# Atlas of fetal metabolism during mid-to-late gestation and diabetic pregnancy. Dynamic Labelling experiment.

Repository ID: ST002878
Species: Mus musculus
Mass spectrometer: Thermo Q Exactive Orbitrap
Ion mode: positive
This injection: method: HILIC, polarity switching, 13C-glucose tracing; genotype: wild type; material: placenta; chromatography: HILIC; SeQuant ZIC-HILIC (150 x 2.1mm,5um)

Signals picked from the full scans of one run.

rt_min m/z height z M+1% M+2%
22.34 224.1271 3.2e3 - - -
22.39 360.8632 9.0e3 - - -
22.39 122.0028 8.4e3 - - -
22.39 462.1449 7.2e3 - - -
22.39 165.0084 6.8e3 - - -
22.39 234.0884 5.2e3 - - -
22.39 141.1020 4.7e3 - - -
22.39 445.1185 3.9e3 - - -
22.39 87.0444 3.9e3 - - -
22.39 126.0540 3.8e3 - - -
22.39 217.0058 3.4e3 - - -
22.39 199.1325 2.9e3 - - -
22.39 213.1477 2.6e3 - - -
22.44 121.0188 3.4e4 - - -
22.44 196.0803 1.6e4 - - -
22.44 278.9273 1.0e4 - - -
22.44 125.0596 6.2e3 - - -
22.44 294.0554 5.7e3 - - -
22.44 212.0715 5.0e3 - - -
22.44 174.1121 4.0e3 - - -
22.44 340.9146 3.5e3 - - -
22.44 488.8086 3.5e3 - - -
22.50 143.1064 1.5e4 - - -
22.50 200.9500 1.3e4 - - -
22.50 212.0596 6.6e3 - - -
22.50 95.0399 4.7e3 - - -
22.50 344.8861 4.3e3 - - -
22.50 280.1205 3.8e3 - - -
22.50 376.8993 3.7e3 - - -
22.50 139.0864 3.7e3 - - -
22.50 266.9137 3.6e3 - - -
22.50 158.0962 3.2e3 - - -
22.50 76.0762 3.1e3 - - -
22.56 212.1029 5.5e4 - - -
22.56 218.9482 4.9e4 - - -
22.56 378.8738 1.2e4 - - -
22.56 212.1112 9.8e3 - - -
22.56 129.0909 9.2e3 - - -
22.56 88.0397 8.2e3 - - -
22.56 444.8452 6.4e3 - - -
